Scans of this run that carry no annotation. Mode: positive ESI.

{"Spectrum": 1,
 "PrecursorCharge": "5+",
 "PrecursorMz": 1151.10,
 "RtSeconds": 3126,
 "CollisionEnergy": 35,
 "x": [960.20, 967.19, 1092.93, 1095.01, 1104.95, 1113.47, 1122.05, 1139.76, 1197.71, 1201.94, 1202.84, 1234.09, 1238.17, 1250.71, 1274.50, 1293.25, 1365.89, 1373.43],
 "int": [81, 63, 74, 76, 81, 76, 93, 74, 74, 358, 105, 221, 226, 73, 999, 79, 385, 76]}

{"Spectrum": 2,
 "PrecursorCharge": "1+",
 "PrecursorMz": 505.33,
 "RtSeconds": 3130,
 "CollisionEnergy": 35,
 "x": [281.03, 282.20, 283.16, 331.36, 343.00, 371.18, 391.02, 411.08, 416.96, 429.49, 446.06, 447.55, 459.15, 461.20, 485.33, 487.13, 488.17, 489.24],
 "int": [296, 245, 701, 134, 90, 139, 128, 88, 309, 213, 90, 144, 86, 138, 147, 999, 215, 92]}

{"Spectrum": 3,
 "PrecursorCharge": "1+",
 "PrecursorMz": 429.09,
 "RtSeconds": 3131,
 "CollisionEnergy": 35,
 "x": [319.01, 341.04, 358.57, 393.05, 410.12, 410.93],
 "int": [43, 999, 93, 32, 23, 88]}

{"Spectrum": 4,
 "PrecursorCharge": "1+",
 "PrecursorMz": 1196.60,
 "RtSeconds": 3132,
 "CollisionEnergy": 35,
 "x": [580.17, 676.51, 693.63, 709.86, 710.54, 808.60, 1106.74, 1118.76, 1121.82, 1147.51, 1155.97, 1160.33, 1161.62, 1162.76, 1169.11, 1177.92, 1178.61, 1179.59],
 "int": [63, 51, 58, 49, 999, 54, 45, 64, 75, 79, 95, 70, 113, 64, 83, 118, 591, 550]}

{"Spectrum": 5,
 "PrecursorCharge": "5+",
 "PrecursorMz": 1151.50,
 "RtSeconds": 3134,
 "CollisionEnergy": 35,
 "x": [846.81, 938.00, 1070.11, 1092.77, 1121.31, 1122.05, 1122.97, 1123.70, 1133.73, 1202.12, 1234.02, 1256.78, 1274.65, 1289.98, 1365.96, 1366.75, 1425.84, 1450.56],
 "int": [114, 129, 259, 117, 160, 276, 129, 256, 279, 150, 211, 130, 999, 146, 658, 116, 150, 127]}

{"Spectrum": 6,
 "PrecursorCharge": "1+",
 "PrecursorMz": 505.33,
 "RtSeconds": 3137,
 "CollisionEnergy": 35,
 "x": [281.00, 282.26, 283.18, 313.21, 331.24, 371.40, 391.14, 410.92, 417.13, 429.25, 445.74, 447.22, 469.04, 485.10, 486.48, 487.09, 488.20, 504.95],
 "int": [346, 239, 468, 120, 259, 165, 251, 316, 221, 300, 143, 371, 127, 180, 190, 999, 115, 113]}

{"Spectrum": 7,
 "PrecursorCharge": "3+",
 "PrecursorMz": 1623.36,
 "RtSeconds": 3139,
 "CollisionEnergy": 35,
 "x": [1356.01, 1404.08, 1423.53, 1471.72, 1477.58, 1478.32, 1520.36, 1526.38, 1527.38, 1532.81, 1574.71, 1681.24, 1761.67, 1952.07],
 "int": [29, 23, 37, 43, 208, 31, 50, 999, 28, 25, 32, 44, 112, 42]}

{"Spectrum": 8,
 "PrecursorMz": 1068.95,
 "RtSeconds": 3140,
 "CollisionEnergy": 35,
 "x": [474.19, 951.78, 975.64, 976.39, 977.80, 983.39, 988.28, 998.88, 1007.63, 1011.33, 1023.07, 1029.06, 1033.36, 1036.76, 1042.40, 1045.00, 1046.81, 1050.80],
 "int": [235, 255, 236, 274, 291, 250, 368, 273, 382, 524, 489, 220, 237, 352, 329, 333, 371, 999]}

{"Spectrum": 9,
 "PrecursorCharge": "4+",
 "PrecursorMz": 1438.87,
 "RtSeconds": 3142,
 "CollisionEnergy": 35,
 "x": [1201.75, 1216.33, 1256.83, 1293.38, 1294.38, 1312.20, 1365.87, 1411.80, 1421.18, 1465.83, 1499.72, 1540.01, 1553.67, 1602.31, 1699.17, 1700.03, 1724.05, 1878.66],
 "int": [180, 63, 280, 999, 60, 68, 465, 69, 61, 83, 112, 60, 68, 693, 73, 90, 72, 91]}

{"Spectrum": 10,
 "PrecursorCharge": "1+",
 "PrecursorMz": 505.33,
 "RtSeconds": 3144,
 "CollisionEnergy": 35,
 "x": [273.19, 281.06, 281.97, 283.09, 331.36, 371.34, 387.14, 391.00, 411.03, 417.22, 429.45, 445.91, 447.42, 460.28, 485.02, 487.00, 488.09, 488.89],
 "int": [120, 384, 206, 391, 112, 191, 112, 125, 116, 139, 293, 257, 283, 112, 96, 999, 173, 120]}

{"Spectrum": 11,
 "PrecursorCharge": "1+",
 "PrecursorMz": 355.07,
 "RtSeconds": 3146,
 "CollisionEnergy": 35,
 "x": [267.01, 284.96, 336.51, 337.18, 339.03],
 "int": [999, 140, 20, 48, 34]}

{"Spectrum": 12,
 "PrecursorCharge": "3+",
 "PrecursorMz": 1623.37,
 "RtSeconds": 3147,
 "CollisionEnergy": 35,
 "x": [933.65, 1204.18, 1308.43, 1367.50, 1467.98, 1471.92, 1477.50, 1583.22, 1583.86, 1586.85, 1596.25, 1714.81, 1722.74, 1727.02, 1760.53, 1829.84, 1938.61, 1969.30],
 "int": [395, 999, 220, 222, 183, 210, 389, 319, 243, 97, 106, 190, 438, 117, 148, 756, 394, 100]}

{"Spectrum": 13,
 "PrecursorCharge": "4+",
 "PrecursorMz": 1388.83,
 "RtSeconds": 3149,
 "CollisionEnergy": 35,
 "x": [1181.31, 1242.69, 1279.26, 1315.33, 1316.45, 1343.80, 1365.33, 1368.36, 1371.31, 1475.12, 1481.62, 1489.83, 1534.84, 1535.62, 1576.42, 1577.45, 1605.26, 1632.02],
 "int": [91, 510, 98, 999, 164, 110, 222, 206, 99, 81, 159, 102, 90, 128, 91, 98, 96, 155]}

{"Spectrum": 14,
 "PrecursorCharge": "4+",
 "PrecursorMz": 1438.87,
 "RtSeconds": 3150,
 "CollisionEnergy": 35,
 "x": [1230.74, 1244.31, 1256.66, 1257.31, 1293.25, 1364.39, 1365.82, 1402.77, 1543.51, 1544.58, 1552.43, 1601.95, 1650.54, 1690.50, 1723.95, 1779.92, 1788.06, 1820.45],
 "int": [218, 137, 261, 122, 999, 113, 450, 139, 664, 462, 126, 239, 291, 113, 211, 135, 351, 156]}

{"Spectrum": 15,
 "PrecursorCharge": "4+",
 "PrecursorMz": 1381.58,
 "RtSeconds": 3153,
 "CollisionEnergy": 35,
 "x": [657.08, 1174.49, 1309.20, 1363.75, 1365.26, 1423.45, 1471.41, 1472.13, 1477.53, 1520.41, 1526.18, 1527.09, 1569.28, 1574.97, 1617.06, 1623.10, 1648.05, 1745.07],
 "int": [75, 197, 86, 115, 75, 261, 68, 295, 389, 74, 999, 88, 265, 83, 81, 923, 185, 260]}

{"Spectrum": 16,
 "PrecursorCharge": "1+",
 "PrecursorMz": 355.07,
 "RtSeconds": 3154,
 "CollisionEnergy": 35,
 "x": [266.97, 284.41, 285.05, 337.09, 339.11],
 "int": [999, 25, 136, 40, 38]}

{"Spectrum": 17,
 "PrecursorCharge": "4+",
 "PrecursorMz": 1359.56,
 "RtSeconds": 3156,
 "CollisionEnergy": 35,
 "x": [1126.14, 1189.70, 1286.39, 1300.46, 1322.17, 1340.52, 1344.33, 1400.07, 1425.96, 1479.58, 1505.78, 1530.10, 1534.53, 1539.26, 1544.79, 1593.09, 1796.94, 1827.14],
 "int": [271, 348, 276, 277, 341, 324, 999, 281, 911, 316, 363, 942, 357, 314, 424, 512, 334, 269]}

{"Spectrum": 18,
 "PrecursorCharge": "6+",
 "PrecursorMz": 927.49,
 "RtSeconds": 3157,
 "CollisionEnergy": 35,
 "x": [758.48, 845.57, 858.52, 882.21, 900.38, 903.96, 968.46, 972.93, 1008.58, 1110.85, 1138.44, 1144.63, 1157.87, 1158.56, 1179.44, 1197.06, 1201.61, 1296.92],
 "int": [674, 318, 438, 410, 549, 550, 609, 533, 386, 526, 511, 742, 362, 382, 383, 445, 999, 363]}

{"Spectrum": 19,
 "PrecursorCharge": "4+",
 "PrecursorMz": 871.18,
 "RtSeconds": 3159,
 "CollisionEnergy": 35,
 "x": [544.50, 728.52, 766.14, 766.90, 799.32, 807.30, 853.15, 945.01, 971.63, 1055.58, 1087.64, 1088.75, 1089.86, 1133.91, 1148.55, 1149.20, 1198.36, 1199.23],
 "int": [400, 116, 172, 65, 548, 64, 178, 80, 193, 85, 529, 143, 63, 63, 223, 106, 999, 71]}

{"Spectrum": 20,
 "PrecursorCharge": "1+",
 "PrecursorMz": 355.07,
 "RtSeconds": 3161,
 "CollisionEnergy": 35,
 "x": [266.96, 284.89, 337.12, 339.14],
 "int": [999, 138, 52, 40]}

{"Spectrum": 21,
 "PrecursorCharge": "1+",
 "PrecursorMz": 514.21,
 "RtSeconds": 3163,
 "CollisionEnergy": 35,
 "x": [328.21, 329.20, 342.20, 344.21],
 "int": [999, 194, 29, 58]}

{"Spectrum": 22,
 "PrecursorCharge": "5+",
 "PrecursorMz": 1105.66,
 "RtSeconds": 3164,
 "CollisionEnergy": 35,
 "x": [1038.74, 1055.65, 1076.74, 1090.45, 1126.26, 1175.00, 1217.53, 1272.34, 1301.91, 1309.03, 1309.66, 1348.75, 1404.77, 1423.48, 1424.15, 1477.59, 1526.13, 1642.54],
 "int": [422, 244, 248, 447, 455, 999, 364, 356, 304, 376, 271, 244, 870, 251, 297, 267, 241, 292]}

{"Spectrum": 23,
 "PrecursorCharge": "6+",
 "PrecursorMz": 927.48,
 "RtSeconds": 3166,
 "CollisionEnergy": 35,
 "x": [758.56, 780.20, 858.51, 882.34, 903.90, 908.28, 909.54, 913.86, 957.66, 967.96, 1008.95, 1110.53, 1144.33, 1157.85, 1175.45, 1179.45, 1196.68, 1201.35],
 "int": [614, 408, 384, 400, 999, 300, 426, 393, 310, 298, 320, 528, 294, 474, 307, 618, 363, 987]}

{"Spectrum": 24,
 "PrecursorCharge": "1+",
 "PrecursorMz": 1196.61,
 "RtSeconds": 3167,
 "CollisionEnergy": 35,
 "x": [469.34, 597.47, 709.96, 710.57, 801.34, 807.62, 825.57, 858.63, 987.60, 994.99, 1082.32, 1154.91, 1157.51, 1160.48, 1161.59, 1162.94, 1178.64, 1179.71],
 "int": [89, 112, 258, 999, 60, 70, 102, 62, 61, 60, 60, 80, 75, 84, 94, 68, 867, 680]}

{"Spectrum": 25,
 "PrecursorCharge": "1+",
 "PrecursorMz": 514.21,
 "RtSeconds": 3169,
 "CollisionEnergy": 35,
 "x": [328.18, 329.30, 342.25, 344.20],
 "int": [999, 200, 29, 59]}

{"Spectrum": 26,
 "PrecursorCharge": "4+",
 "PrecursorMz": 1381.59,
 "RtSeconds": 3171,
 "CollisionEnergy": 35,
 "x": [657.08, 711.42, 1007.34, 1174.66, 1272.07, 1301.85, 1364.73, 1472.19, 1477.35, 1520.44, 1526.28, 1569.11, 1574.44, 1580.01, 1623.20, 1647.90, 1696.26, 1744.70],
 "int": [113, 66, 66, 128, 80, 72, 134, 332, 159, 71, 999, 250, 289, 69, 571, 95, 88, 121]}

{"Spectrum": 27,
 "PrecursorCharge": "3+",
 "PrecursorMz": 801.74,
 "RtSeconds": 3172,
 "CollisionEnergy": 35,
 "x": [322.20, 469.34, 547.86, 580.20, 597.29, 604.30, 632.88, 723.82, 790.12, 904.03, 904.73, 939.53, 959.35, 967.90, 968.57, 1041.75, 1106.32, 1115.27],
 "int": [54, 144, 126, 53, 104, 60, 61, 116, 58, 125, 58, 151, 71, 139, 136, 207, 110, 999]}

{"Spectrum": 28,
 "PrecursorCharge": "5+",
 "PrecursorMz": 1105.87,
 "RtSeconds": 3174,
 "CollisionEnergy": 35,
 "x": [918.46, 997.60, 1073.11, 1074.83, 1084.25, 1085.09, 1087.06, 1088.17, 1090.07, 1138.68, 1174.44, 1209.15, 1217.56, 1272.04, 1290.66, 1318.92, 1355.85, 1526.43],
 "int": [467, 426, 629, 548, 919, 721, 639, 719, 999, 497, 406, 431, 484, 376, 410, 509, 965, 497]}

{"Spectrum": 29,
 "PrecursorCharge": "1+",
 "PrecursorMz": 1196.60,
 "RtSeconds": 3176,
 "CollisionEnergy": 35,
 "x": [452.21, 562.70, 597.31, 675.34, 692.31, 693.26, 710.61, 825.69, 974.85, 987.52, 1021.00, 1027.97, 1075.71, 1082.78, 1135.27, 1161.76, 1178.67, 1179.71],
 "int": [37, 38, 42, 64, 44, 47, 999, 41, 48, 51, 37, 43, 38, 46, 52, 49, 510, 414]}

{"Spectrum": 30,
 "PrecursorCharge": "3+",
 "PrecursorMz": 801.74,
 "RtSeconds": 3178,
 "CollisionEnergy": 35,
 "x": [469.32, 548.06, 597.52, 604.33, 633.05, 723.84, 732.84, 783.35, 789.97, 895.24, 903.96, 939.61, 968.00, 968.66, 1041.77, 1106.22, 1115.32, 1196.66],
 "int": [158, 127, 104, 50, 94, 105, 101, 50, 104, 70, 137, 155, 209, 139, 191, 134, 999, 76]}

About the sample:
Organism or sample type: Homo sapiens
Acquired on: Thermo LTQ XL
Run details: material: sweat; method: gel loaded with 2ug_Protein; treatment: exercise on treadmill; fraction: gel slice E; chromatography: Reversed phase; Easy-Spray PepMap 50µm x 150µm, 100Å, 2µm
Project: The in-gel proteomic characterization of exercise-induced sweat - (part III)
